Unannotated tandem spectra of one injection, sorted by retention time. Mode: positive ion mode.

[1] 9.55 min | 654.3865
146.090/100; 166.088/114; 175.102/87; 177.109/89; 195.054/97; 199.128/100; 205.163/87; 254.141/87; 287.147/94; 287.179/97
316.848/101; 321.834/94; 353.226/100; 355.226/92; 365.133/337; 366.137/226; 410.220/94; 454.904/120; 483.906/87; 484.313/86
496.269/95; 512.376/86; 512.952/114; 526.249/89; 551.312/95; 552.317/101; 610.616/95; 611.019/87; 611.989/117; 616.185/105
621.320/92; 630.356/87; 651.502/91; 652.388/153; 652.721/94; 654.384/999

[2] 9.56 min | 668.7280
121.073/148; 136.006/118; 161.119/123; 163.075/164; 177.077/178; 221.135/152; 247.205/130; 248.209/125; 276.160/148; 283.156/155
287.155/294; 320.176/127; 333.224/178; 356.232/139; 357.108/205; 363.192/125; 365.134/999; 366.136/405; 367.145/253; 381.109/123
435.094/141; 437.238/125; 439.351/157; 580.996/162; 601.245/143; 618.001/143; 622.019/123; 624.688/121; 626.699/175; 639.352/164
644.187/134; 659.716/141; 666.362/118; 666.501/139; 667.044/118; 668.720/537

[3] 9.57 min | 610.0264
107.970/89; 133.088/88; 165.091/129; 174.076/95; 177.108/82; 202.116/91; 210.119/91; 221.138/108; 240.127/91; 244.153/99
247.205/132; 291.232/100; 311.694/97; 314.677/100; 355.733/84; 363.177/88; 365.137/478; 366.139/214; 407.204/115; 452.238/97
463.236/86; 463.759/106; 481.663/85; 527.295/89; 534.563/100; 548.302/82; 566.656/85; 567.993/96; 581.332/104; 586.502/84
586.878/93; 592.978/95; 606.988/86; 607.355/102; 608.353/86; 610.021/999

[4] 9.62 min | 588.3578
102.068/132; 162.081/137; 165.089/165; 166.089/168; 177.114/229; 199.089/135; 210.115/152; 218.124/139; 240.121/135; 247.197/229
250.802/284; 262.932/130; 276.159/161; 333.713/159; 347.875/165; 376.898/154; 391.912/159; 407.198/170; 411.721/130; 422.885/130
452.242/148; 462.269/132; 507.154/135; 507.782/150; 544.688/143; 545.952/150; 566.003/999; 566.331/485; 566.660/313; 566.992/267
567.324/282; 571.649/161; 585.655/165; 585.995/185; 586.636/148; 588.354/152

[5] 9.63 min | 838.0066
117.099/116; 133.081/172; 169.014/158; 184.076/166; 247.200/124; 248.209/127; 290.948/127; 317.241/138; 365.137/158; 366.138/107
371.174/104; 406.741/138; 433.273/169; 474.982/133; 527.948/155; 530.063/107; 605.371/104; 666.871/138; 675.389/164; 707.815/104
732.451/155; 740.861/102; 744.321/118; 771.993/118; 772.446/150; 774.478/135; 793.479/102; 799.393/130; 800.755/144; 806.804/127
820.354/124; 834.505/147; 835.011/150; 835.664/118; 836.466/113; 837.998/999

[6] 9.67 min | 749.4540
129.053/683; 133.084/515; 147.076/568; 177.112/715; 178.112/620; 199.125/589; 243.155/536; 247.204/999; 266.172/526; 272.153/515
291.225/526; 309.190/641; 322.920/610; 365.129/894; 388.727/694; 404.276/568; 406.954/641; 407.215/599; 469.369/778; 473.292/610
515.267/736; 583.344/652; 585.129/599; 615.989/526; 649.872/673; 661.449/557; 667.390/578; 670.675/505; 683.929/683; 705.909/673
705.983/694; 723.981/610; 730.835/610; 747.255/547; 747.430/652; 747.936/526

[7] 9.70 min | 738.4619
121.067/104; 134.093/92; 188.102/119; 253.143/90; 270.989/95; 283.179/112; 327.190/93; 333.219/102; 364.183/109; 365.138/284
366.139/107; 366.869/84; 394.329/999; 394.421/85; 395.330/357; 395.372/95; 399.251/84; 399.743/87; 426.317/85; 450.437/107
456.221/92; 487.305/101; 606.370/96; 631.696/90; 638.879/95; 644.008/113; 648.315/92; 705.417/206; 705.916/199; 706.894/87
713.390/119; 713.693/85; 734.867/161; 735.376/161; 735.901/105; 736.396/130

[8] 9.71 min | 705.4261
157.083/39; 175.954/40; 184.077/41; 199.131/41; 263.238/40; 365.134/936; 366.142/202; 644.004/57; 702.914/62; 702.932/61
705.419/999

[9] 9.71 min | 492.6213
133.086/488; 159.074/449; 163.027/411; 171.117/589; 199.100/403; 207.095/542; 245.030/581; 271.154/387; 277.098/511; 287.152/782
321.103/442; 333.182/457; 333.233/387; 336.164/395; 341.215/488; 359.183/496; 365.137/999; 401.170/744; 424.181/426; 427.209/434
431.018/426; 442.223/403; 444.199/395; 447.178/395; 447.283/573; 455.545/535; 467.271/442; 474.219/589; 477.262/565; 481.763/643
490.949/527

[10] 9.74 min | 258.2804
98.090/69; 105.881/44; 125.029/76; 131.007/103; 135.112/76; 139.948/121; 149.047/111; 156.886/104; 173.969/77; 179.085/110
219.897/71; 224.919/83; 237.132/123; 248.965/56; 256.258/71; 256.296/999; 258.278/864

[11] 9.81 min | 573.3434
107.966/132; 159.102/75; 165.094/129; 199.122/77; 232.133/98; 255.155/74; 256.294/74; 272.157/74; 274.058/82; 274.081/103
308.249/82; 317.976/108; 321.142/77; 327.223/85; 327.266/78; 361.923/95; 424.171/85; 425.171/95; 435.920/110; 441.176/85
441.749/75; 442.975/121; 452.255/113; 460.243/74; 463.249/87; 480.184/118; 501.942/101; 528.086/87; 532.922/75; 532.981/111
549.142/83; 551.322/78; 551.976/108; 570.323/83; 570.833/93; 573.347/999

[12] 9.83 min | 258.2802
84.961/117; 127.040/131; 128.983/127; 140.917/155; 149.044/100; 160.985/167; 172.118/131; 174.944/120; 187.145/151; 207.106/139
216.065/98; 217.090/93; 218.903/120; 233.071/122; 238.252/139; 241.077/103; 241.198/108; 250.941/134; 256.300/691; 258.280/999

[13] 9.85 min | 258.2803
99.031/49; 127.044/73; 128.040/75; 158.924/75; 191.015/81; 217.005/77; 219.207/73; 220.789/118; 243.189/82; 243.211/94
248.965/86; 250.941/73; 256.256/92; 256.300/547; 258.277/999

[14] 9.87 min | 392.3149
149.023/110; 151.070/101; 249.084/101; 276.975/103; 278.952/110; 288.993/120; 297.921/152; 297.990/116; 301.135/118; 307.178/91
310.093/95; 313.220/105; 323.160/141; 329.990/137; 330.098/95; 348.007/162; 348.997/101; 350.184/105; 352.897/99; 353.062/110
353.222/91; 358.000/150; 380.263/93; 389.873/95; 390.297/103; 392.313/999

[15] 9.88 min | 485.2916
155.061/97; 188.099/89; 227.151/117; 231.027/142; 241.189/79; 253.859/99; 291.230/99; 301.142/111; 324.962/93; 341.300/123
342.315/79; 343.321/115; 349.671/168; 365.301/105; 401.165/77; 407.363/95; 419.173/85; 419.201/83; 423.360/91; 438.146/85
439.251/89; 443.981/103; 447.039/77; 451.261/101; 453.030/109; 454.115/111; 459.231/83; 464.007/95; 465.900/85; 482.288/117
482.349/79; 482.778/89; 482.926/117; 483.211/103; 483.762/123; 485.289/999

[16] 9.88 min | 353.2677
121.095/66; 157.103/50; 176.109/61; 210.035/57; 216.944/78; 255.934/43; 264.269/83; 282.952/71; 288.137/60; 289.216/45
295.268/41; 299.001/77; 306.105/50; 310.304/50; 313.218/64; 313.291/66; 317.288/53; 326.402/50; 329.061/33; 329.202/71
329.961/59; 335.198/55; 335.295/70; 336.347/69; 338.002/63; 342.904/71; 351.157/55; 351.248/107; 351.303/71; 353.266/999

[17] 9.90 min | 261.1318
92.992/71; 132.974/47; 147.121/40; 157.103/38; 190.166/46; 203.147/35; 204.884/30; 216.938/46; 219.118/66; 220.931/72
222.177/56; 223.161/56; 238.941/37; 239.122/47; 243.127/47; 246.128/44; 259.051/27; 259.281/183; 261.131/999

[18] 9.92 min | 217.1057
147.992/60; 177.931/46; 185.889/40; 193.986/44; 203.136/64; 207.989/38; 217.105/999

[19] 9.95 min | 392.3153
149.035/77; 151.048/139; 165.066/65; 220.165/86; 221.227/77; 230.931/95; 237.951/101; 254.919/67; 266.968/77; 267.970/60
281.938/86; 290.955/59; 292.924/86; 301.128/57; 302.141/64; 305.989/65; 320.981/112; 326.205/73; 332.181/96; 333.946/67
339.996/96; 344.883/62; 345.844/65; 349.002/103; 355.943/65; 358.011/65; 390.321/88; 392.312/999

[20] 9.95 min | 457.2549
136.072/55; 137.083/68; 150.090/66; 152.075/84; 159.115/56; 164.101/56; 186.925/70; 192.130/78; 215.040/65; 221.173/114
231.160/71; 236.161/340; 244.078/116; 251.136/91; 260.081/58; 262.067/58; 265.098/66; 269.863/84; 270.135/58; 285.137/213
286.139/77; 287.138/58; 305.909/71; 311.195/74; 368.835/70; 377.118/58; 383.218/61; 385.379/64; 391.092/69; 418.159/74
418.802/58; 420.090/92; 420.739/84; 428.242/68; 455.201/64; 457.250/999

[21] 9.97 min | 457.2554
94.026/73; 95.028/49; 110.023/58; 132.925/53; 136.073/103; 140.144/68; 150.086/87; 151.097/64; 162.953/53; 164.101/80
173.069/68; 178.117/96; 179.128/63; 180.101/64; 192.134/115; 193.141/70; 207.046/61; 210.113/54; 215.043/49; 221.175/193
236.159/51; 240.139/51; 263.917/57; 285.137/456; 286.139/130; 287.129/50; 322.970/52; 328.159/54; 358.912/50; 377.164/49
397.899/68; 402.981/67; 412.161/61; 413.811/65; 436.041/87; 457.252/999

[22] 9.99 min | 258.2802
99.080/863; 128.952/999; 136.936/560; 144.928/817; 149.047/590; 151.148/938; 154.942/666; 155.151/787; 173.124/727; 173.164/651
187.172/394; 197.970/772; 201.101/878; 205.123/590; 222.902/711; 253.900/545; 256.262/439; 256.304/727

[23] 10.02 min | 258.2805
98.092/79; 123.116/75; 180.968/80; 198.931/96; 199.105/34; 199.170/57; 205.018/91; 215.078/60; 217.111/55; 218.074/83
218.856/67; 256.289/69; 258.278/999

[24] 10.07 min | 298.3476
99.045/160; 121.095/119; 122.113/133; 125.099/137; 128.985/88; 151.148/149; 163.152/74; 169.121/137; 171.085/103; 182.110/162
187.066/122; 187.099/99; 187.145/103; 204.932/54; 208.995/85; 210.156/110; 210.970/126; 213.124/146; 225.139/128; 240.960/101
249.958/92; 252.937/137; 257.256/160; 258.291/124; 259.282/95; 265.247/164; 274.954/103; 279.122/106; 279.228/70; 280.233/81
282.202/63; 288.033/61; 296.168/115; 298.346/999

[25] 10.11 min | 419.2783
165.035/60; 165.988/67; 171.064/113; 172.071/52; 193.994/55; 202.872/41; 205.948/56; 233.092/50; 233.876/57; 247.879/39
251.180/38; 277.922/50; 293.133/94; 309.256/34; 320.147/59; 334.164/63; 353.885/53; 354.836/46; 357.228/76; 359.153/55
364.251/56; 364.886/47; 370.948/59; 373.355/49; 393.955/56; 415.019/35; 419.277/999

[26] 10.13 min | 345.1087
156.139/319; 157.141/31; 214.972/23; 217.119/41; 222.953/55; 229.038/34; 241.164/21; 259.929/35; 261.935/28; 264.939/27
265.279/32; 288.908/43; 295.131/30; 306.923/22; 307.254/22; 323.958/21; 325.220/41; 327.236/30; 335.125/24; 340.954/44
343.081/16; 343.226/67; 345.107/999

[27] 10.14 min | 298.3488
121.102/103; 124.996/164; 135.116/87; 143.046/92; 158.926/74; 169.053/121; 169.159/110; 174.967/130; 176.937/125; 183.135/246
195.132/134; 213.923/63; 215.957/164; 232.928/105; 233.225/85; 240.157/60; 254.033/96; 256.903/74; 257.116/96; 257.252/141
258.280/110; 259.281/101; 265.253/105; 271.986/132; 280.236/143; 281.250/92; 283.199/130; 290.747/45; 296.340/99; 298.346/999

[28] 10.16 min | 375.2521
104.107/81; 172.123/94; 184.095/87; 201.124/54; 258.939/65; 259.054/43; 261.127/44; 263.089/50; 271.999/76; 291.172/91
291.875/52; 297.931/44; 300.793/62; 314.888/50; 315.190/46; 316.210/40; 320.140/54; 322.845/47; 326.341/62; 332.674/51
332.873/65; 334.149/36; 334.200/57; 339.221/51; 350.959/44; 354.203/55; 354.652/83; 355.155/69; 368.969/50; 372.010/75
373.086/66; 373.282/66; 373.351/41; 375.250/999

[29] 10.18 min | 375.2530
111.037/32; 122.074/37; 125.058/21; 136.111/24; 150.127/25; 169.986/25; 173.090/29; 245.233/38; 249.107/26; 276.865/22
287.094/28; 287.233/28; 290.962/21; 305.168/25; 309.897/35; 309.936/28; 310.931/31; 313.115/23; 315.196/121; 316.194/22
316.887/31; 316.986/27; 322.152/27; 325.134/22; 326.341/35; 328.949/28; 330.919/40; 332.206/35; 337.212/29; 341.141/36
343.144/28; 344.055/30; 352.067/37; 356.848/29; 357.277/33; 375.249/999

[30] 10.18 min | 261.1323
140.141/76; 141.148/56; 154.030/48; 160.988/52; 180.056/51; 203.144/47; 204.149/26; 216.999/41; 227.124/78; 232.115/49
239.101/59; 240.160/62; 249.150/52; 258.203/31; 259.283/154; 261.131/999

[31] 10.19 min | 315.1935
132.971/41; 148.935/49; 173.130/51; 175.141/55; 182.865/35; 184.076/51; 190.913/43; 193.133/24; 201.022/44; 223.935/25
229.279/26; 243.090/40; 248.902/53; 249.053/55; 258.942/35; 268.299/33; 269.184/43; 270.920/55; 272.294/67; 273.146/42
291.685/72; 293.183/74; 295.032/43; 313.208/46; 315.191/999

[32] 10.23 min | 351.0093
143.881/148; 156.896/142; 158.962/108; 165.084/112; 184.068/76; 187.919/135; 195.068/55; 212.102/87; 212.912/49; 226.950/93
229.925/87; 254.929/87; 264.269/70; 271.314/104; 275.975/146; 280.893/102; 288.928/91; 291.838/70; 291.950/114; 304.918/87
304.956/138; 307.872/161; 311.012/55; 311.209/108; 313.802/78; 326.967/66; 332.206/104; 335.293/106; 345.238/80; 349.185/999
349.231/78

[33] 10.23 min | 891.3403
270.315/571; 271.318/199; 378.038/55; 460.793/41; 477.994/64; 479.883/44; 540.005/60; 558.015/48; 565.496/44; 570.828/44
618.778/42; 622.029/999; 622.139/49; 623.031/230; 734.682/41; 799.925/44; 829.752/48; 854.661/47

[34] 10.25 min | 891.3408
134.996/57; 139.132/65; 185.076/56; 266.152/65; 270.315/521; 270.986/103; 271.316/144; 272.318/71; 384.945/58; 397.653/67
398.892/60; 413.998/91; 415.956/57; 419.201/83; 420.939/56; 431.163/52; 460.879/56; 498.866/77; 540.029/57; 558.010/67
622.028/999; 622.162/67; 622.675/74; 623.032/267; 624.052/62; 633.829/69; 643.995/65; 671.778/56; 698.742/73; 708.848/66
771.738/65; 815.635/53; 822.841/60; 825.006/86; 836.910/53; 853.626/70

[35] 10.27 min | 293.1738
105.068/31; 119.091/35; 123.116/68; 131.085/52; 136.931/109; 137.099/40; 138.942/58; 149.027/50; 154.938/52; 170.124/54
181.043/42; 197.052/36; 207.143/44; 211.092/48; 214.908/48; 217.096/45; 230.157/51; 230.946/49; 246.100/42; 254.154/38
255.171/21; 272.160/48; 273.210/49; 273.233/60; 274.219/51; 277.240/39; 293.173/999

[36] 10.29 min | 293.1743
109.102/26; 118.921/24; 136.929/46; 151.114/19; 154.939/27; 163.152/29; 174.944/26; 176.961/22; 181.046/101; 183.065/22
188.818/12; 192.961/21; 193.017/25; 195.024/16; 227.166/23; 228.885/25; 233.125/22; 237.960/25; 240.034/34; 247.106/34
252.049/24; 258.952/44; 263.119/23; 265.961/27; 271.140/28; 275.209/21; 275.222/24; 277.213/23; 293.172/999

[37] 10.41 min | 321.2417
135.116/80; 149.134/65; 157.103/75; 161.129/101; 163.154/82; 177.093/99; 189.160/108; 190.042/56; 202.895/130; 209.876/88
213.188/61; 233.110/73; 235.120/65; 237.000/60; 237.862/71; 237.988/117; 239.886/95; 257.075/65; 259.205/89; 263.193/89
265.254/99; 276.150/78; 277.098/108; 278.098/56; 278.215/78; 280.903/108; 287.223/82; 303.231/114; 305.255/129; 312.914/91
317.972/82; 319.173/86; 321.237/999

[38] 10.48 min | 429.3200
162.938/68; 174.092/75; 193.122/97; 226.944/75; 230.943/100; 246.850/68; 251.859/68; 271.038/52; 288.922/83; 301.152/88
305.116/67; 311.294/75; 313.294/82; 314.938/70; 316.901/95; 339.214/73; 341.230/98; 343.225/63; 345.138/53; 361.329/78
364.833/63; 365.145/93; 383.183/83; 389.184/87; 404.164/65; 408.211/52; 409.092/62; 427.761/52; 429.318/999

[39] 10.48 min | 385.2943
101.947/62; 130.884/52; 136.934/50; 173.046/58; 193.997/59; 202.121/50; 216.133/46; 231.802/33; 255.899/39; 256.938/61
271.327/37; 281.945/59; 300.038/69; 304.984/47; 314.207/41; 316.912/38; 317.217/31; 324.912/69; 325.210/46; 325.914/49
328.227/48; 331.017/62; 335.274/51; 337.161/55; 340.359/43; 343.227/38; 344.229/51; 345.236/41; 349.161/43; 356.135/55
360.241/56; 368.380/57; 369.217/35; 380.049/33; 382.299/32; 385.292/999

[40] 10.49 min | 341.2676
106.090/73; 151.075/45; 177.046/117; 190.932/49; 204.955/50; 207.049/71; 216.914/56; 270.855/50; 275.129/94; 277.094/70
281.040/64; 282.175/70; 286.306/59; 294.288/42; 301.912/63; 308.274/45; 315.033/61; 315.196/60; 320.981/52; 326.194/67
330.738/84; 337.231/38; 339.192/77; 341.267/999

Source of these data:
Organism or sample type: Streptococcus pneumoniae
Instrument: maXis
Preparation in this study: Biofilm ethyl acetate extraction, then acetonitrile/methanol; UHPLC Kinetex C18 with maXis qTOF, positive ESI, m/z 100-2000, data-dependent MS/MS.
Material: biofilm extract
Title: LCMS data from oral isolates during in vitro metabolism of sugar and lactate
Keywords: oral bacteria
MassIVE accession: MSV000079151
